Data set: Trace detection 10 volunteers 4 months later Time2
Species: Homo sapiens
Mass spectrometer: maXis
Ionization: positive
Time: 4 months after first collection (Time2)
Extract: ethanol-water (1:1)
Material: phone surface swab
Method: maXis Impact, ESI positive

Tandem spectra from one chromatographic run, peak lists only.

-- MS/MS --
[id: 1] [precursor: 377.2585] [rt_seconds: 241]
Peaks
peak 83.050 18
peak 83.088 20
peak 97.102 16
peak 101.062 17
peak 105.069 16
peak 125.096 30
peak 133.032 19
peak 140.984 18
peak 147.045 17
peak 147.081 32
peak 170.031 16
peak 176.071 16
peak 191.090 21
peak 207.071 17
peak 211.154 17
peak 217.146 87
peak 227.108 17
peak 236.118 23
peak 303.082 16
peak 335.223 18
peak 341.192 16
peak 349.149 16
peak 359.244 100
peak 360.246 35
peak 367.113 16
peak 369.653 18
peak 375.162 19
peak 375.221 27

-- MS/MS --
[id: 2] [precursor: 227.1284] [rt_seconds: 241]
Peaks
peak 95.051 4
peak 97.064 4
peak 97.102 5
peak 109.100 5
peak 115.967 5
peak 119.981 5
peak 121.063 4
peak 125.097 5
peak 127.107 4
peak 155.112 4
peak 161.970 4
peak 167.145 4
peak 169.127 5
peak 179.062 4
peak 186.048 5
peak 196.072 4
peak 199.039 4
peak 201.866 4
peak 204.023 4
peak 208.105 6
peak 208.131 5
peak 209.153 4
peak 213.047 4
peak 215.179 6
peak 217.045 4
peak 217.089 4
peak 221.048 5
peak 227.127 100

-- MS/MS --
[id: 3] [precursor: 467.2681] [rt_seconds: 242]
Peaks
peak 102.070 16
peak 127.072 16
peak 136.046 15
peak 162.097 16
peak 182.082 19
peak 189.838 17
peak 195.100 14
peak 212.057 14
peak 217.110 14
peak 224.136 16
peak 233.114 30
peak 237.128 17
peak 249.142 17
peak 251.126 15
peak 252.136 16
peak 259.159 16
peak 308.144 19
peak 315.110 14
peak 351.175 18
peak 356.179 22
peak 359.145 16
peak 367.205 15
peak 421.224 20
peak 421.251 17
peak 449.250 14
peak 465.242 100
peak 465.278 59
peak 467.263 93

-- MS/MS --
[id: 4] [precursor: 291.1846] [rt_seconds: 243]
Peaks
peak 97.103 17
peak 109.101 16
peak 125.099 35
peak 126.098 10
peak 135.080 9
peak 144.104 9
peak 168.055 9
peak 171.136 9
peak 172.104 10
peak 189.114 14
peak 199.135 25
peak 200.136 9
peak 201.077 11
peak 201.140 10
peak 207.073 10
peak 217.144 28
peak 219.138 11
peak 226.089 9
peak 227.130 25
peak 245.136 15
peak 246.065 12
peak 251.097 12
peak 257.147 9
peak 273.171 100
peak 274.180 22
peak 275.174 16
peak 278.111 12
peak 289.137 9

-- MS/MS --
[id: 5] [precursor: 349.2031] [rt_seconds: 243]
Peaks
peak 99.045 6
peak 99.081 5
peak 107.085 5
peak 120.049 5
peak 123.081 8
peak 135.034 5
peak 139.111 5
peak 157.096 5
peak 164.118 5
peak 165.090 7
peak 171.094 5
peak 177.126 5
peak 181.057 5
peak 191.109 5
peak 207.096 5
peak 231.108 4
peak 236.130 6
peak 251.149 5
peak 257.112 5
peak 259.204 5
peak 269.206 5
peak 291.134 6
peak 304.139 5
peak 304.216 5
peak 309.137 6
peak 312.226 5
peak 347.177 5
peak 349.200 100

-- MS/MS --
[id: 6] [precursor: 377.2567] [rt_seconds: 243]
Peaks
peak 96.094 31
peak 107.085 59
peak 133.101 36
peak 151.071 32
peak 169.042 41
peak 177.089 42
peak 207.099 34
peak 217.144 75
peak 221.110 36
peak 233.112 36
peak 242.113 41
peak 245.138 32
peak 250.272 34
peak 252.108 35
peak 257.106 40
peak 258.119 36
peak 273.103 43
peak 291.092 42
peak 325.109 36
peak 325.676 34
peak 331.158 33
peak 340.659 34
peak 349.160 35
peak 357.205 36
peak 359.185 56
peak 359.246 100
peak 360.245 42
peak 375.216 36

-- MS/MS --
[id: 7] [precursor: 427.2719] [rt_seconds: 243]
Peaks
peak 99.048 17
peak 117.091 15
peak 123.046 15
peak 137.058 16
peak 146.038 22
peak 151.034 15
peak 163.041 17
peak 175.151 17
peak 209.043 17
peak 209.132 16
peak 212.104 17
peak 217.145 15
peak 239.137 17
peak 254.128 17
peak 267.133 15
peak 271.168 17
peak 283.122 19
peak 304.118 15
peak 317.187 15
peak 353.080 17
peak 381.165 15
peak 390.227 16
peak 397.196 16
peak 401.268 16
peak 425.210 21
peak 425.250 60
peak 425.725 30
peak 427.266 100

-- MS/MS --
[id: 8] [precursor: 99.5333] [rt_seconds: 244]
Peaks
peak 88.021 91
peak 90.527 100

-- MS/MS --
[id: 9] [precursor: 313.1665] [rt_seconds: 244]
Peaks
peak 112.993 54
peak 126.100 62
peak 128.014 64
peak 139.104 55
peak 157.101 58
peak 167.099 55
peak 179.105 53
peak 180.100 65
peak 190.131 62
peak 196.166 61
peak 198.167 72
peak 206.112 53
peak 208.051 62
peak 217.177 61
peak 225.070 64
peak 232.056 58
peak 265.136 56
peak 267.126 56
peak 270.157 62
peak 272.087 61
peak 273.129 59
peak 277.219 56
peak 281.071 61
peak 291.110 77
peak 293.174 55
peak 294.205 74
peak 296.271 61
peak 311.182 100

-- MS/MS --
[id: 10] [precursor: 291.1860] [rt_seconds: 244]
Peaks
peak 97.101 34
peak 107.089 69
peak 121.107 40
peak 125.093 62
peak 126.100 31
peak 133.968 37
peak 136.086 33
peak 147.084 35
peak 153.089 31
peak 177.137 36
peak 199.132 35
peak 200.012 31
peak 204.072 40
peak 217.147 61
peak 227.129 100
peak 229.110 36
peak 238.055 33
peak 241.080 31
peak 247.133 31
peak 261.075 32
peak 270.104 35
peak 271.080 38
peak 272.086 40
peak 272.143 45
peak 273.168 92
peak 274.129 32
peak 274.177 38
peak 282.095 32

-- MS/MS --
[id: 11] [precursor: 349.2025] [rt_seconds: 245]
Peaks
peak 93.070 7
peak 95.115 9
peak 108.088 9
peak 109.066 7
peak 123.084 7
peak 148.048 7
peak 154.018 8
peak 174.125 8
peak 177.087 7
peak 179.076 10
peak 181.114 7
peak 193.129 8
peak 227.130 8
peak 235.104 7
peak 237.116 7
peak 246.140 9
peak 263.137 7
peak 274.152 7
peak 290.143 8
peak 303.127 7
peak 304.334 7
peak 311.221 8
peak 327.175 9
peak 329.175 8
peak 329.249 8
peak 338.686 7
peak 347.216 8
peak 349.199 100

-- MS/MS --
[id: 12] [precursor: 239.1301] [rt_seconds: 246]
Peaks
peak 76.929 9
peak 81.070 6
peak 105.033 40
peak 117.091 8
peak 123.077 5
peak 130.999 8
peak 133.096 7
peak 135.119 8
peak 139.142 5
peak 145.051 8
peak 149.101 7
peak 151.115 9
peak 157.096 5
peak 163.076 100
peak 164.074 11
peak 165.083 6
peak 180.076 7
peak 181.132 5
peak 183.087 6
peak 193.040 5
peak 202.177 5
peak 209.097 8
peak 218.067 5
peak 220.134 7
peak 221.116 8
peak 221.137 5
peak 229.101 11
peak 237.119 7

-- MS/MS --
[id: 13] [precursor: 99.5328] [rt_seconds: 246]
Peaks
peak 79.018 78
peak 88.003 100
peak 89.973 61
peak 97.007 91

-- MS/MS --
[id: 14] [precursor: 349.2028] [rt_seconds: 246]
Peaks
peak 139.069 9
peak 139.111 8
peak 149.099 7
peak 167.105 9
peak 171.105 9
peak 173.113 7
peak 177.081 8
peak 211.125 8
peak 217.069 8
peak 221.125 7
peak 224.145 10
peak 229.182 8
peak 257.160 9
peak 258.109 8
peak 265.142 8
peak 270.127 8
peak 281.149 9
peak 283.119 8
peak 303.123 8
peak 306.145 9
peak 315.195 8
peak 318.134 11
peak 320.179 9
peak 333.201 8
peak 343.143 8
peak 344.246 8
peak 347.184 13
peak 349.200 100

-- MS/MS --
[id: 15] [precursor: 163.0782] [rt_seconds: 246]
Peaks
peak 105.031 43
peak 115.054 34
peak 131.048 48
peak 131.072 16
peak 140.064 44
peak 141.055 26
peak 153.059 44
peak 163.079 100

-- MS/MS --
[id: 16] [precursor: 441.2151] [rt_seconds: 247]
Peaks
peak 85.029 5
peak 107.052 6
peak 121.102 7
peak 149.094 6
peak 168.103 5
peak 171.099 9
peak 191.104 6
peak 205.087 5
peak 211.087 10
peak 221.080 5
peak 229.145 6
peak 231.122 9
peak 245.142 8
peak 248.113 5
peak 251.100 5
peak 253.112 7
peak 267.120 18
peak 286.177 6
peak 300.164 7
peak 310.117 5
peak 358.131 6
peak 395.161 6
peak 400.116 5
peak 418.097 5
peak 421.245 6
peak 423.215 6
peak 439.229 12
peak 441.209 100

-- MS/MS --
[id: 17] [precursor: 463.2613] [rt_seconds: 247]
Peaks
peak 109.067 27
peak 109.102 47
peak 171.103 37
peak 173.124 42
peak 189.112 35
peak 208.090 27
peak 225.111 26
peak 227.132 77
peak 228.128 38
peak 231.126 29
peak 245.137 97
peak 246.144 26
peak 261.112 37
peak 275.149 33
peak 277.163 26
peak 282.154 29
peak 287.164 26
peak 314.148 26
peak 349.212 38
peak 367.677 28
peak 379.207 38
peak 397.128 27
peak 408.186 26
peak 429.103 26
peak 445.249 48
peak 446.261 36
peak 461.249 54
peak 463.267 100

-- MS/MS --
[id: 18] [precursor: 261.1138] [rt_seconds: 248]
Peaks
peak 105.033 3
peak 105.070 3
peak 120.040 3
peak 133.066 3
peak 133.105 3
peak 142.101 3
peak 151.076 3
peak 152.076 4
peak 167.148 3
peak 179.106 3
peak 188.117 3
peak 194.098 3
peak 197.117 10
peak 198.072 3
peak 199.163 3
peak 201.145 3
peak 203.083 3
peak 215.131 8
peak 219.073 3
peak 220.105 4
peak 221.901 3
peak 223.088 4
peak 225.151 4
peak 242.116 4
peak 243.157 8
peak 251.110 3
peak 254.134 3
peak 261.111 100

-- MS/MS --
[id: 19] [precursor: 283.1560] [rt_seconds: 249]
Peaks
peak 89.060 11
peak 111.044 10
peak 120.088 12
peak 123.092 11
peak 133.059 10
peak 145.020 9
peak 147.122 10
peak 156.006 9
peak 163.074 10
peak 189.115 9
peak 195.095 9
peak 203.134 9
peak 208.083 11
peak 209.008 9
peak 221.160 9
peak 225.102 9
peak 236.063 11
peak 241.058 10
peak 241.079 10
peak 243.080 11
peak 246.118 10
peak 249.152 9
peak 252.136 11
peak 253.082 9
peak 271.139 12
peak 273.148 9
peak 281.132 13
peak 283.153 100

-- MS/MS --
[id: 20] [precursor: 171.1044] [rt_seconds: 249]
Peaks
peak 81.068 6
peak 83.032 4
peak 83.050 4
peak 85.066 8
peak 89.068 4
peak 92.115 4
peak 93.037 7
peak 93.069 12
peak 95.086 3
peak 99.045 18
peak 101.023 18
peak 102.030 5
peak 105.070 3
peak 107.087 26
peak 108.086 3
peak 109.063 4
peak 109.105 3
peak 111.044 10
peak 111.062 4
peak 115.041 3
peak 125.097 12
peak 126.102 5
peak 130.010 4
peak 132.004 4
peak 135.080 6
peak 153.091 3
peak 163.064 4
peak 171.102 100

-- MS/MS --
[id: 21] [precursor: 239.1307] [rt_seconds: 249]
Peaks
peak 99.047 8
peak 105.034 27
peak 109.102 9
peak 117.090 24
peak 123.050 12
peak 133.103 9
peak 136.993 13
peak 139.018 8
peak 139.076 9
peak 160.991 10
peak 162.949 13
peak 163.076 100
peak 164.080 12
peak 171.100 8
peak 180.124 11
peak 181.154 11
peak 185.088 10
peak 185.107 8
peak 190.120 9
peak 197.982 9
peak 207.082 10
peak 213.111 8
peak 215.065 9
peak 216.082 9
peak 217.098 14
peak 220.064 13
peak 225.049 9
peak 229.130 9

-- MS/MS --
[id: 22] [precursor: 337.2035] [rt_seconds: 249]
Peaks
peak 99.041 16
peak 125.061 15
peak 133.098 18
peak 136.088 17
peak 165.061 16
peak 169.119 17
peak 171.102 20
peak 173.128 18
peak 193.096 15
peak 195.101 17
peak 223.133 19
peak 250.096 17
peak 251.104 18
peak 251.126 15
peak 251.154 20
peak 254.115 19
peak 263.081 22
peak 286.099 20
peak 291.085 20
peak 292.157 19
peak 303.189 16
peak 303.220 16
peak 309.091 20
peak 318.177 15
peak 324.674 22
peak 331.140 16
peak 335.220 34
peak 337.200 100

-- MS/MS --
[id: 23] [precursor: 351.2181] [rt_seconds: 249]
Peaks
peak 95.088 13
peak 99.098 13
peak 110.069 13
peak 125.097 14
peak 135.089 16
peak 151.074 13
peak 151.978 13
peak 175.073 13
peak 176.050 15
peak 180.065 13
peak 182.052 17
peak 221.169 13
peak 233.097 15
peak 241.120 15
peak 261.133 13
peak 276.126 13
peak 289.151 15
peak 300.830 17
peak 301.103 16
peak 305.084 13
peak 331.237 14
peak 333.169 18
peak 333.202 22
peak 341.159 15
peak 342.127 13
peak 349.163 20
peak 349.200 29
peak 351.216 100

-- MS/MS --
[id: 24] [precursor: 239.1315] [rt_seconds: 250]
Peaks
peak 105.033 53
peak 106.037 7
peak 107.048 6
peak 117.092 17
peak 118.095 8
peak 123.080 9
peak 147.118 7
peak 149.099 6
peak 153.020 6
peak 153.044 9
peak 163.076 100
peak 164.080 15
peak 165.080 6
peak 166.999 7
peak 175.109 6
peak 176.119 7
peak 179.049 7
peak 181.079 8
peak 182.095 6
peak 183.080 8
peak 188.063 7
peak 191.063 7
peak 191.104 7
peak 197.110 6
peak 215.109 6
peak 221.111 8
peak 227.086 6
peak 239.131 16

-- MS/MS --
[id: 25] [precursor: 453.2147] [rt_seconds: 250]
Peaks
peak 111.082 7
peak 137.103 4
peak 139.093 5
peak 161.060 4
peak 171.107 7
peak 175.143 4
peak 177.116 7
peak 209.078 7
peak 210.088 5
peak 210.115 5
peak 235.098 6
peak 243.062 5
peak 243.135 5
peak 245.070 4
peak 251.122 5
peak 261.115 7
peak 265.104 11
peak 266.109 6
peak 267.123 6
peak 295.066 4
peak 351.220 4
peak 357.210 6
peak 368.174 5
peak 383.070 4
peak 433.252 5
peak 437.207 9
peak 451.269 82
peak 453.210 100

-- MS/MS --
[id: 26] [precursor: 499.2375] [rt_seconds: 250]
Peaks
peak 101.064 4
peak 107.090 4
peak 109.030 4
peak 124.083 4
peak 125.061 4
peak 125.095 4
peak 137.064 4
peak 163.077 4
peak 169.101 4
peak 181.090 4
peak 199.146 4
peak 227.066 4
peak 253.157 4
peak 261.111 100
peak 262.114 21
peak 273.099 4
peak 285.088 4
peak 286.073 4
peak 290.147 4
peak 316.136 4
peak 327.122 6
peak 337.103 4
peak 339.181 4
peak 358.177 4
peak 419.132 4
peak 473.150 4
peak 482.284 4
peak 497.244 10

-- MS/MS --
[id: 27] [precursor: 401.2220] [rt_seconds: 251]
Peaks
peak 105.070 13
peak 110.069 16
peak 125.098 30
peak 139.077 17
peak 163.112 14
peak 189.104 21
peak 193.127 13
peak 197.085 13
peak 199.134 13
peak 212.098 13
peak 213.113 30
peak 217.139 13
peak 227.131 17
peak 245.139 13
peak 250.112 14
peak 253.082 14
peak 270.147 13
peak 284.074 14
peak 295.189 14
peak 310.212 13
peak 317.993 14
peak 319.734 13
peak 327.111 16
peak 337.099 14
peak 349.276 13
peak 365.245 14
peak 383.218 14
peak 401.220 100

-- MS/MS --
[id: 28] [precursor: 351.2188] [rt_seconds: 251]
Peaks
peak 93.075 13
peak 99.083 17
peak 147.086 11
peak 149.050 13
peak 185.102 13
peak 188.989 11
peak 203.081 13
peak 205.119 11
peak 206.010 12
peak 225.061 11
peak 225.145 11
peak 228.090 14
peak 232.096 11
peak 233.105 13
peak 242.206 11
peak 265.107 11
peak 266.122 13
peak 280.093 11
peak 282.101 12
peak 315.146 13
peak 315.191 15
peak 319.820 13
peak 330.235 13
peak 331.176 15
peak 333.168 19
peak 344.192 16
peak 349.200 40
peak 351.219 100

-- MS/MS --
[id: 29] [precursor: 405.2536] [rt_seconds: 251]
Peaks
peak 97.102 10
peak 107.087 5
peak 108.092 6
peak 125.098 20
peak 126.099 7
peak 143.110 11
peak 153.095 12
peak 155.107 5
peak 171.102 33
peak 189.113 14
peak 190.125 4
peak 198.114 5
peak 217.144 57
peak 227.129 25
peak 245.140 58
peak 245.877 5
peak 246.142 13
peak 247.139 5
peak 263.148 5
peak 285.171 6
peak 313.204 6
peak 367.248 6
peak 369.230 29
peak 370.228 4
peak 385.223 5
peak 387.238 100
peak 388.246 18
peak 403.212 8

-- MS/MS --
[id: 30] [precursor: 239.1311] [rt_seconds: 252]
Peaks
peak 95.051 27
peak 105.032 26
peak 117.092 26
peak 123.053 29
peak 137.135 32
peak 142.139 30
peak 151.077 32
peak 153.081 34
peak 163.077 100
peak 163.133 27
peak 164.077 43
peak 165.129 25
peak 167.037 37
peak 171.071 28
peak 171.099 34
peak 175.997 36
peak 179.105 27
peak 183.061 35
peak 193.080 61
peak 195.036 31
peak 205.161 35
peak 211.207 29
peak 215.091 28
peak 216.012 27
peak 218.099 28
peak 220.138 29
peak 221.116 30
peak 229.134 31
